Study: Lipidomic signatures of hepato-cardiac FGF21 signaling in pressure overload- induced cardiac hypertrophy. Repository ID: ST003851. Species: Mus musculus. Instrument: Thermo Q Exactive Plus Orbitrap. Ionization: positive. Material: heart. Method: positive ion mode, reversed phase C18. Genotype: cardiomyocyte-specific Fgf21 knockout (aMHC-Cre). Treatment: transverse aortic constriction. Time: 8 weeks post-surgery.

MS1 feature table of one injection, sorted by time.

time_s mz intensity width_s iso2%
335 197.1287 2.1e6 28 -
337 764.5238 1.9e7 8 13
337 738.5078 2.9e6 9 -
341 776.5240 6.8e6 11 13
341 235.1917 2.5e6 41 -
341 816.5912 2.2e6 9 -
343 790.5397 1.6e7 9 -
344 744.5549 1.3e7 8 -
344 794.5712 5.2e6 11 -
344 776.5601 2.4e6 8 -
344 858.6023 2.1e6 10 -
344 828.5510 2.1e6 27 -
348 703.5766 1.3e8 8 9
350 806.5657 3.0e9 12 11
350 184.0734 5.1e7 12 -
352 740.5235 6.5e6 12 -
352 369.3515 4.1e6 10 -
352 790.5773 1.6e6 14 -
354 772.5293 4.5e7 9 12
358 706.5397 2.4e7 9 8
358 770.5710 5.5e6 13 -
358 778.5762 1.8e6 9 -
360 832.5835 2.9e8 9 14
360 450.4308 3.6e6 7 -
360 746.5133 2.6e6 9 -
366 729.5920 1.2e7 10 11
368 162.1279 4.6e6 23 -
368 270.2175 4.4e6 23 -
368 277.2023 4.0e6 23 -
368 182.1542 3.3e6 23 -
368 237.1790 3.0e6 25 -
368 951.6448 2.8e6 10 -
368 235.1918 2.4e6 25 -
368 293.2528 1.5e6 21 -
370 836.5448 3.6e7 10 13
370 734.5137 3.7e6 8 -
370 284.2332 2.7e6 23 -
370 792.5548 2.3e6 8 -
370 190.1341 1.7e6 23 -
370 185.1286 1.7e6 25 -
372 732.5555 4.7e7 14 9
372 766.5756 5.9e6 10 -
375 764.5240 7.4e8 10 12
375 627.5357 3.2e7 10 9
375 858.6014 1.3e7 10 16
375 623.5042 8.8e6 10 -
375 879.6231 6.9e6 12 12
375 887.5651 6.6e6 10 -
375 946.6389 2.3e6 10 -
375 1002.6651 1.9e6 8 -
377 782.5676 1.5e9 10 14
377 904.5919 8.0e6 10 -
381 722.5134 6.3e6 10 -
381 748.5294 4.5e6 8 -
381 760.5303 1.6e6 12 -
383 808.5843 5.6e8 12 14
385 790.5375 4.5e8 8 12
385 905.6391 5.2e6 10 16
385 649.5203 4.6e6 10 -
385 774.5447 3.4e6 10 -
385 742.5765 2.9e6 10 -
387 705.5922 2.6e7 8 9
387 820.5847 2.4e7 10 12
389 603.5355 6.2e6 8 -
391 834.6018 1.5e7 13 13
393 758.5665 1.2e9 12 9
393 790.5728 4.6e8 10 16
393 577.5201 4.1e7 10 8
393 184.0735 3.9e7 27 -
393 766.5593 6.5e6 10 10
393 749.5349 3.5e6 12 -
395 864.6335 3.1e6 12 19
397 812.5434 2.8e6 12 -
399 724.5290 5.1e6 10 -
401 816.5554 5.0e6 8 -
403 820.5854 1.0e8 12 13
403 816.5912 4.1e7 12 14
403 717.5919 1.5e7 10 9
405 784.5845 3.0e8 12 13
405 740.5244 6.3e7 10 11
405 651.5357 3.9e6 11 -
405 965.6600 2.3e6 11 -
405 867.5870 2.2e6 10 -
409 846.6017 3.9e6 13 -
410 720.5552 1.2e7 11 11
410 198.1490 1.1e7 37 -
412 792.5903 1.5e8 13 12
412 603.5356 3.5e6 24 -
414 766.5399 7.2e7 13 12
414 778.5400 6.2e6 11 -
414 881.6395 1.8e6 11 -
414 210.1490 1.7e6 81 -
416 290.2226 1.7e6 63 -
418 629.5513 3.1e6 10 -
420 808.5858 7.5e7 12 15
420 716.5243 3.8e7 10 9
420 818.6068 1.8e7 12 15
420 792.5570 8.2e6 10 -
420 743.6084 3.1e6 10 -
422 1464.0438 2.7e6 10 -
424 748.5261 5.6e8 9 12
424 766.5750 7.6e7 11 11
424 1496.0488 1.0e7 9 35
424 266.2841 3.3e6 9 -
424 692.5599 2.1e6 11 -
424 526.2935 1.6e6 9 -
426 863.6285 5.9e6 11 -
426 607.5092 3.6e6 9 -
426 364.2610 3.4e6 9 -
426 385.2737 2.8e6 11 -
426 508.2828 2.1e6 9 -
429 746.5719 6.3e6 23 -
429 240.1706 1.6e6 63 -
431 778.5394 4.8e7 8 11
431 250.2025 2.1e6 61 -
433 796.5857 3.9e7 10 12
433 742.5401 3.0e7 10 11
433 163.1231 8.7e6 79 -
433 804.5907 5.6e6 14 -
435 774.5441 2.3e8 12 13
435 810.6017 1.3e7 14 13
435 228.1707 9.7e6 57 -
435 176.1185 2.9e6 63 -
435 889.6440 2.5e6 12 -
435 212.1839 1.8e6 67 -
435 306.2288 1.6e6 65 -
437 256.2019 7.9e6 61 -
437 192.1578 5.8e6 81 -
437 249.2074 3.8e6 79 -
437 206.1734 2.9e6 79 -
437 170.1541 2.9e6 65 -
437 235.1917 2.4e6 32 -
437 237.1961 2.1e6 65 -
437 290.2338 2.1e6 63 -
437 221.1761 2.0e6 63 -
437 804.5558 1.9e6 15 -
437 277.2386 1.8e6 63 -
437 184.1444 1.7e6 67 -
439 822.6019 7.7e6 13 13
439 179.1180 5.4e6 65 -
439 292.2131 4.2e6 65 -
439 219.1857 3.7e6 79 -
439 278.2339 3.3e6 65 -
439 234.1853 2.2e6 79 -
439 264.2182 2.1e6 65 -
439 220.1697 1.8e6 65 -
439 220.1446 1.8e6 65 -
439 208.1446 1.8e6 63 -
439 293.2527 1.7e6 63 -
439 255.2178 1.6e6 67 -
439 226.1995 1.6e6 77 -
441 199.1807 3.3e6 77 -
441 251.1754 2.7e6 63 -
441 210.1602 2.0e6 63 -
441 233.1650 2.0e6 77 -
443 228.1959 2.3e6 65 -
443 279.2179 2.1e6 65 -
443 255.2066 2.0e6 67 -
443 214.1551 1.8e6 51 -
443 252.1706 1.6e6 63 -
445 750.5449 1.9e7 9 11
445 198.1491 1.1e7 42 -
445 237.1599 1.0e7 65 -
445 166.1228 9.0e6 79 -
445 250.1914 6.8e6 61 -
445 238.1914 6.1e6 79 -
445 221.1650 5.1e6 65 78
445 306.2651 4.5e6 65 -
445 270.2175 4.4e6 63 -
445 276.2070 4.4e6 61 -
445 184.1697 4.1e6 79 -
445 227.1754 4.0e6 79 -
445 265.2022 3.9e6 63 -
445 248.1758 3.3e6 63 -
445 238.1550 3.0e6 63 -
445 260.2121 2.8e6 65 -
445 192.1496 2.6e6 77 -
445 284.3311 2.4e6 77 -
445 191.1182 2.3e6 104 -
445 263.2118 2.2e6 63 -
445 197.1287 2.1e6 77 -
445 185.1286 2.1e6 47 -
445 190.1341 2.1e6 55 -
445 193.1701 2.0e6 77 -
445 234.1602 2.0e6 79 -
445 253.1658 1.8e6 61 -
445 220.1809 1.7e6 63 -
445 243.1704 1.6e6 61 -
446 191.1544 4.6e7 79 -
446 742.5762 3.3e7 13 10
446 203.1545 3.1e7 65 -
446 184.1334 3.0e7 79 -
446 222.1602 3.0e7 63 -
446 236.1758 2.6e7 63 -
446 177.1388 2.6e7 79 -
446 152.1072 2.1e7 104 -
446 205.1701 1.9e7 79 -
446 768.5916 1.5e7 15 12
446 766.5398 1.4e7 15 9
446 246.1965 1.2e7 79 -
446 225.1962 1.1e7 79 -
446 292.2494 1.1e7 65 -
446 197.1650 9.7e6 104 -
446 232.1809 8.1e6 81 -
446 218.1653 7.3e6 79 -
446 186.1490 6.9e6 79 -
446 214.1802 6.7e6 79 -
446 217.1701 6.5e6 65 15
446 194.1654 6.5e6 65 -
446 165.1388 6.0e6 79 -
446 209.1650 6.0e6 79 -
446 204.1497 5.4e6 79 -
446 242.1863 5.2e6 59 23
446 178.1340 5.2e6 65 -
446 251.1866 5.0e6 65 -
446 241.1910 4.9e6 63 -
446 210.1966 4.9e6 79 -
446 174.1279 4.8e6 104 -
446 153.1388 4.7e6 79 -
446 182.1178 4.3e6 79 -
446 206.1653 4.2e6 79 -
446 263.2230 4.0e6 65 -
446 252.2182 4.0e6 63 27
446 161.1075 3.8e6 65 -
446 201.1680 3.7e6 81 -
446 151.1232 3.6e6 65 -
446 223.1805 3.6e6 77 -
446 207.1493 3.6e6 77 -
446 212.1646 3.5e6 79 -
446 239.2117 3.4e6 81 -
446 211.1442 3.3e6 79 -
446 208.1809 3.3e6 67 -
446 196.1810 3.0e6 79 -
446 264.2070 2.8e6 61 -
446 284.2332 2.7e6 61 -
446 235.1806 2.5e6 67 -
446 262.1914 2.3e6 65 -
446 253.2022 2.2e6 63 -
446 213.1598 2.2e6 65 -
446 248.2121 2.2e6 63 -
446 215.1755 2.1e6 63 -
446 223.1442 1.9e6 63 -
446 196.1447 1.9e6 25 -
446 266.2338 1.8e6 63 -
446 239.1866 1.7e6 65 -
446 249.1962 1.6e6 65 -
448 224.1758 9.9e6 79 -
448 168.1384 9.5e6 79 -
448 241.2022 4.3e6 61 -
448 193.1337 4.1e6 79 -
448 219.1494 3.7e6 65 -
448 182.1654 2.9e6 79 -
448 180.1497 2.9e6 67 -
448 261.1961 2.7e6 63 -
448 199.1443 2.4e6 79 -
448 196.1334 2.1e6 75 -
448 206.1541 1.8e6 79 -
448 225.1598 1.7e6 65 -
448 239.1754 1.6e6 77 -
450 211.1806 1.3e7 106 -
450 237.1710 6.8e6 79 -
450 258.2063 5.3e6 79 -
450 244.1908 3.2e6 77 -
450 252.2070 2.9e6 77 -
450 185.1650 2.6e6 65 -
450 252.1230 1.8e6 65 -
450 267.2542 1.7e6 63 -
450 283.2491 1.6e6 63 -
450 202.1440 1.6e6 28 -
452 794.6072 3.4e7 10 13
452 772.5866 3.2e7 8 12
452 804.5916 9.1e6 10 -
452 776.5609 4.0e6 10 -
456 810.6028 1.4e7 10 11
456 820.6244 1.9e6 8 -
456 798.6033 1.7e6 10 -
458 724.5290 2.7e7 14 11
460 834.5967 2.7e9 12 11
460 184.0735 4.7e7 16 1
462 731.6080 5.5e7 12 10
464 744.5912 1.7e7 14 11
466 750.5443 8.3e7 10 11
466 860.6155 2.2e7 12 15
466 754.5389 5.1e6 10 -
466 768.5551 2.4e6 10 -
468 762.5441 6.1e6 10 12
468 790.7742 5.3e6 10 28
468 1484.1061 1.9e6 10 -
470 734.5698 4.3e8 12 12
470 1468.1323 6.8e6 8 35
470 792.5913 4.1e6 12 -
470 789.7682 3.5e6 10 -
470 780.5550 2.0e6 10 -
472 770.6069 3.0e6 14 -
474 168.1384 8.6e6 33 -
474 252.2182 3.2e6 31 -
476 250.1914 5.1e6 31 -
476 278.2339 2.7e6 31 -
476 235.1917 2.2e6 23 -
476 682.5418 2.1e6 10 -
476 290.2338 1.8e6 29 -
476 1494.1482 1.7e6 13 -
478 776.5592 1.4e7 11 13
478 237.1598 8.2e6 31 -
480 306.2651 4.0e6 29 -
480 237.1790 2.6e6 31 -
480 228.1958 2.0e6 33 -
481 700.5291 2.1e7 11 10
483 757.6253 2.5e7 13 7
483 782.5680 2.5e6 17 -
485 760.5832 6.1e8 15 12
485 195.1494 6.1e6 35 -
485 730.5400 2.3e6 10 -
485 820.5869 1.8e6 10 -
485 798.6012 1.7e6 14 -
487 762.5452 2.4e7 10 13
487 752.5615 5.6e6 10 13
487 204.1577 3.5e6 29 -
489 783.6381 1.6e6 14 -
493 726.5443 5.9e6 18 14
495 810.5995 1.2e9 14 15
497 792.5544 9.8e8 12 13
497 907.6544 8.5e6 16 22
499 651.5356 1.0e7 14 12
503 836.6145 3.1e8 10 15
503 818.5696 1.9e7 10 13
507 750.5449 9.4e6 15 9
507 692.5236 1.6e6 8 -
509 848.6170 8.5e6 15 17
509 862.6329 1.9e6 13 -
513 605.5513 2.4e6 13 -
514 733.6234 2.7e6 11 -
516 818.6066 4.2e7 13 13
516 794.6072 2.0e6 13 -
516 748.5870 1.5e6 17 -
518 786.5981 6.3e8 14 12
518 718.5396 8.1e6 15 10
522 813.6210 8.6e6 15 -
522 808.5833 2.3e6 17 -
526 778.5553 7.2e7 9 11
526 663.4553 3.8e7 9 10
526 722.5287 1.8e7 9 12
526 790.5546 5.9e6 9 -
526 804.5696 3.9e6 9 -
526 680.4814 3.6e6 9 -
526 791.5857 2.2e6 9 -
526 863.6069 2.0e6 9 -
526 851.6128 2.0e6 8 -
526 738.5444 2.0e6 11 -
526 853.6024 1.9e6 9 -
526 836.5976 1.9e6 8 -
526 864.6282 1.6e6 9 -
528 867.6169 1.6e6 9 -
532 848.6172 9.7e7 11 14
534 768.5542 4.0e8 11 12
534 745.6237 3.8e7 11 11
534 883.6546 8.8e6 11 16
534 627.5358 6.1e6 11 -
534 764.5609 2.5e6 11 -
536 771.6386 2.3e6 11 -
537 718.5758 7.5e6 15 10
539 794.5703 5.3e7 12 12
543 748.5864 4.7e6 17 -
545 806.5706 4.8e6 17 14
545 634.5416 3.4e6 9 -
549 820.6227 1.2e7 17 11
551 862.6329 5.9e6 13 16
554 774.6027 9.6e6 19 -
554 744.5903 9.0e6 15 12
554 859.6543 2.5e6 12 -
556 744.5555 8.4e7 12 11
556 836.6169 7.8e7 12 14
556 603.5353 1.6e6 10 -
558 812.6171 6.4e7 15 13
558 771.6396 7.8e6 13 9
558 184.0735 5.1e6 17 -
560 776.5580 4.1e8 13 13
560 794.6062 5.6e6 13 16
560 752.5601 4.2e6 12 -
560 294.3154 2.4e6 12 -
560 770.5718 2.3e6 15 -
560 635.5404 2.3e6 12 -
560 385.2737 2.1e6 12 -
560 392.2924 1.9e6 12 -
562 720.5916 2.5e7 15 9
562 891.6597 4.8e6 13 13
564 802.5757 7.4e6 11 15
564 782.5705 2.3e6 11 -
566 534.5253 3.0e6 9 -
566 552.5358 2.4e6 9 -
566 798.5419 1.7e6 27 -
568 806.5707 2.8e7 11 12
573 824.6175 1.4e7 15 14
573 746.6071 7.1e6 26 12
581 850.6334 2.5e6 17 -
589 778.5760 1.2e7 12 13
589 264.2182 2.4e6 220 -
592 796.6225 2.9e6 17 -
592 770.6070 2.2e6 17 -
594 794.5707 3.8e7 11 12
